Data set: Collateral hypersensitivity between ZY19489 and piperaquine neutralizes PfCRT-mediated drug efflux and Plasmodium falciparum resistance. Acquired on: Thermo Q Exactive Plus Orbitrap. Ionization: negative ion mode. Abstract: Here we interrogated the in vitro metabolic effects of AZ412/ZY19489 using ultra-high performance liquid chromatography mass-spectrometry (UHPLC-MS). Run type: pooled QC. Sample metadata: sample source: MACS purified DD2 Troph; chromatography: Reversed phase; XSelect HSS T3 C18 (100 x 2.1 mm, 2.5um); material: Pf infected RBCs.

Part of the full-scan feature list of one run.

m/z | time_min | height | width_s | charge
147.030 | 14.03 | 4.8e5 | 5 | 1
782.040 | 14.03 | 1.5e5 | 6 | 1
186.077 | 14.03 | 9.4e4 | 6 | -
386.017 | 14.03 | 6.8e4 | 4 | -
372.903 | 14.04 | 5.0e5 | 19 | -
177.040 | 14.04 | 2.5e5 | 5 | -
130.944 | 14.04 | 1.3e5 | 9 | -
273.073 | 14.04 | 1.2e5 | 3 | -
246.956 | 14.04 | 9.7e4 | 4 | -
117.019 | 14.04 | 9.5e4 | 8 | -
199.007 | 14.04 | 7.9e4 | 5 | -
184.061 | 14.04 | 7.2e4 | 8 | -
274.882 | 14.05 | 2.2e5 | 9 | -
115.004 | 14.05 | 2.1e5 | 5 | -
202.949 | 14.05 | 1.7e5 | 8 | -
417.163 | 14.05 | 1.2e5 | 5 | -
259.057 | 14.05 | 8.5e4 | 3 | -
159.030 | 14.05 | 7.8e4 | 7 | -
548.867 | 14.06 | 4.4e5 | 17 | -
270.171 | 14.06 | 2.9e5 | 6 | 1
209.013 | 14.06 | 1.4e5 | 6 | -
189.041 | 14.06 | 1.3e5 | 6 | -
282.098 | 14.06 | 6.7e4 | 5 | -
214.969 | 14.07 | 4.2e5 | 3 | -
210.041 | 14.07 | 2.0e5 | 6 | -
191.056 | 14.07 | 1.5e5 | 6 | -
224.024 | 14.07 | 9.0e4 | 4 | -
866.882 | 14.07 | 7.6e4 | 6 | -
534.871 | 14.08 | 5.7e5 | 9 | -
209.986 | 14.08 | 4.3e5 | 5 | -
199.957 | 14.08 | 3.7e5 | 9 | -
614.867 | 14.08 | 3.3e5 | 6 | -
254.104 | 14.08 | 2.7e5 | 6 | 1
827.376 | 14.08 | 2.3e5 | 6 | 1
710.835 | 14.08 | 2.1e5 | 10 | -
724.832 | 14.08 | 1.9e5 | 14 | -
290.968 | 14.08 | 1.8e5 | 6 | -
915.358 | 14.08 | 1.6e5 | 6 | -
533.874 | 14.08 | 1.3e5 | 10 | -
168.981 | 14.08 | 1.1e5 | 6 | -
224.998 | 14.08 | 1.0e5 | 5 | -
564.832 | 14.08 | 1.0e5 | 10 | -
466.932 | 14.08 | 9.4e4 | 5 | -
703.352 | 14.08 | 7.7e4 | 6 | -
209.059 | 14.08 | 7.0e4 | 8 | -
690.918 | 14.09 | 4.6e5 | 6 | 1
357.910 | 14.09 | 4.4e5 | 6 | -
790.832 | 14.09 | 4.3e5 | 6 | 1
127.576 | 14.09 | 4.2e5 | 9 | -
211.981 | 14.09 | 2.3e5 | 6 | 1
704.854 | 14.09 | 2.0e5 | 6 | -
368.936 | 14.09 | 1.9e5 | 7 | -
625.858 | 14.09 | 1.3e5 | 8 | -
285.019 | 14.09 | 1.2e5 | 5 | -
388.868 | 14.09 | 1.2e5 | 18 | -
801.823 | 14.09 | 1.1e5 | 8 | -
951.903 | 14.09 | 1.0e5 | 6 | -
544.964 | 14.09 | 9.5e4 | 6 | -
542.856 | 14.09 | 8.3e4 | 6 | -
784.866 | 14.09 | 7.1e4 | 5 | -
378.913 | 14.09 | 6.8e4 | 8 | -
121.356 | 14.09 | 6.7e4 | 5 | -
378.965 | 14.10 | 2.0e5 | 5 | -
755.761 | 14.10 | 1.3e5 | 9 | -
713.841 | 14.10 | 1.1e5 | 10 | -
213.973 | 14.10 | 1.1e5 | 9 | -
377.968 | 14.10 | 7.1e4 | 5 | -
546.943 | 14.10 | 7.0e4 | 4 | -
726.808 | 14.11 | 5.9e5 | 6 | 1
186.990 | 14.11 | 2.6e5 | 6 | -
902.772 | 14.11 | 1.6e5 | 5 | -
305.069 | 14.11 | 1.4e5 | 6 | 2
465.359 | 14.11 | 1.0e5 | 7 | -
802.811 | 14.11 | 9.1e4 | 5 | -
186.936 | 14.11 | 9.1e4 | 5 | -
384.904 | 14.11 | 7.0e4 | 7 | -
185.989 | 14.12 | 6.2e5 | 6 | -
579.797 | 14.12 | 3.1e5 | 10 | -
703.853 | 14.12 | 2.8e5 | 7 | -
538.864 | 14.12 | 2.6e5 | 5 | -
712.879 | 14.12 | 2.5e5 | 5 | -
626.847 | 14.12 | 2.4e5 | 6 | -
450.882 | 14.12 | 1.8e5 | 5 | -
368.999 | 14.12 | 1.7e5 | 6 | -
174.988 | 14.12 | 1.6e5 | 2 | -
714.829 | 14.12 | 1.6e5 | 6 | -
174.923 | 14.12 | 1.5e5 | 2 | -
158.950 | 14.12 | 1.4e5 | 9 | -
966.795 | 14.12 | 1.4e5 | 5 | -
526.864 | 14.12 | 1.2e5 | 3 | -
282.953 | 14.12 | 1.2e5 | 9 | -
350.906 | 14.12 | 1.1e5 | 7 | -
553.340 | 14.12 | 1.1e5 | 8 | -
477.338 | 14.12 | 9.5e4 | 8 | -
174.627 | 14.12 | 8.6e4 | 9 | -
152.986 | 14.12 | 8.4e4 | 8 | -
232.984 | 14.12 | 7.5e4 | 6 | -
284.911 | 14.12 | 6.7e4 | 6 | -
740.796 | 14.12 | 6.7e4 | 10 | -
174.953 | 14.13 | 6.4e5 | 6 | -
174.961 | 14.13 | 3.4e5 | 14 | -
350.910 | 14.13 | 2.4e5 | 8 | -
174.933 | 14.13 | 2.2e5 | 8 | -
739.394 | 14.13 | 1.7e5 | 6 | -
350.912 | 14.13 | 1.6e5 | 7 | -
308.979 | 14.13 | 9.5e4 | 5 | -
174.986 | 14.13 | 9.1e4 | 6 | -
244.010 | 14.13 | 6.9e4 | 5 | -
484.942 | 14.13 | 6.7e4 | 6 | -
212.978 | 14.14 | 6.6e5 | 4 | -
189.077 | 14.14 | 4.4e5 | 9 | -
174.990 | 14.14 | 9.8e4 | 5 | -
526.865 | 14.14 | 8.2e4 | 6 | -
174.965 | 14.16 | 7.8e4 | 17 | -
174.924 | 14.16 | 6.8e4 | 12 | -
288.910 | 14.17 | 7.2e4 | 8 | -
403.833 | 14.18 | 6.6e5 | 26 | -
264.952 | 14.18 | 1.9e5 | 9 | -
187.061 | 14.18 | 1.4e5 | 13 | -
198.077 | 14.18 | 1.4e5 | 8 | -
166.015 | 14.18 | 1.0e5 | 6 | -
839.052 | 14.18 | 9.8e4 | 6 | -
161.009 | 14.18 | 7.4e4 | 6 | -
174.974 | 14.19 | 2.1e5 | 7 | -
663.087 | 14.19 | 1.9e5 | 6 | 1
302.045 | 14.19 | 1.4e5 | 5 | -
132.995 | 14.19 | 1.1e5 | 9 | -
588.076 | 14.19 | 9.5e4 | 5 | -
918.034 | 14.20 | 1.9e5 | 6 | 1
284.223 | 14.21 | 9.9e4 | 14 | -
742.069 | 14.22 | 6.1e5 | 6 | 1
174.963 | 14.22 | 8.5e4 | 7 | -
196.939 | 14.23 | 5.7e5 | 70 | -
159.066 | 14.23 | 3.2e5 | 17 | 1
166.975 | 14.23 | 1.2e5 | 6 | -
270.135 | 14.23 | 8.5e4 | 8 | -
136.077 | 14.24 | 2.3e5 | 16 | -
174.939 | 14.24 | 1.8e5 | 3 | -
139.040 | 14.24 | 1.4e5 | 7 | -
174.981 | 14.24 | 1.2e5 | 8 | -
578.960 | 14.25 | 1.8e5 | 5 | -
174.934 | 14.26 | 1.0e5 | 23 | -
320.979 | 14.27 | 5.8e5 | 5 | 1
442.018 | 14.27 | 3.2e5 | 5 | 1
194.927 | 14.27 | 3.1e5 | 2 | -
275.018 | 14.27 | 2.6e5 | 5 | -
496.943 | 14.27 | 2.3e5 | 5 | -
130.051 | 14.27 | 1.2e5 | 16 | -
617.982 | 14.27 | 1.0e5 | 5 | -
174.961 | 14.28 | 2.3e5 | 5 | -
232.046 | 14.28 | 1.8e5 | 5 | -
256.960 | 14.28 | 1.4e5 | 61 | -
172.062 | 14.28 | 9.3e4 | 8 | -
188.093 | 14.29 | 1.2e5 | 8 | -
282.953 | 14.30 | 1.6e5 | 8 | -
266.958 | 14.32 | 1.5e5 | 5 | -
217.016 | 14.32 | 7.0e4 | 9 | -
248.024 | 14.33 | 1.4e5 | 5 | -
470.870 | 14.33 | 1.3e5 | 8 | -
168.991 | 14.33 | 1.1e5 | 5 | -
624.853 | 14.34 | 2.4e5 | 6 | -
177.040 | 14.34 | 2.2e5 | 8 | -
294.906 | 14.34 | 2.0e5 | 8 | -
195.927 | 14.34 | 1.5e5 | 6 | -
142.963 | 14.34 | 1.1e5 | 7 | -
202.999 | 14.34 | 1.0e5 | 26 | -
204.994 | 14.34 | 1.0e5 | 18 | -
175.025 | 14.34 | 9.9e4 | 6 | -
176.917 | 14.34 | 8.9e4 | 6 | -
202.002 | 14.34 | 7.6e4 | 15 | -
203.998 | 14.34 | 7.5e4 | 11 | -
196.885 | 14.34 | 7.2e4 | 7 | -
370.892 | 14.35 | 2.4e5 | 5 | -
131.994 | 14.35 | 1.9e5 | 7 | -
184.974 | 14.35 | 1.5e5 | 7 | -
546.856 | 14.35 | 8.0e4 | 5 | -
216.909 | 14.35 | 7.6e4 | 5 | -
183.978 | 14.35 | 6.9e4 | 7 | -
392.874 | 14.35 | 6.8e4 | 5 | -
140.967 | 14.36 | 2.8e5 | 6 | -
302.046 | 14.38 | 1.4e5 | 5 | -
284.114 | 14.38 | 1.0e5 | 7 | -
344.030 | 14.39 | 1.2e5 | 5 | -
558.065 | 14.39 | 1.0e5 | 7 | -
174.939 | 14.39 | 8.9e4 | 8 | -
174.940 | 14.40 | 1.6e5 | 6 | -
194.997 | 14.40 | 7.7e4 | 5 | -
199.061 | 14.41 | 2.2e5 | 7 | 1
166.966 | 14.41 | 8.9e4 | 4 | -
202.109 | 14.41 | 8.7e4 | 10 | -
176.936 | 14.42 | 3.6e5 | 6 | -
352.900 | 14.42 | 1.5e5 | 5 | -
514.953 | 14.42 | 1.1e5 | 7 | -
155.068 | 14.42 | 1.0e5 | 5 | -
160.936 | 14.42 | 8.4e4 | 29 | -
396.038 | 14.43 | 1.6e5 | 4 | -
338.989 | 14.45 | 4.2e5 | 7 | 1
440.133 | 14.45 | 2.4e5 | 6 | 1
260.150 | 14.45 | 1.8e5 | 23 | 1
112.041 | 14.45 | 1.4e5 | 8 | -
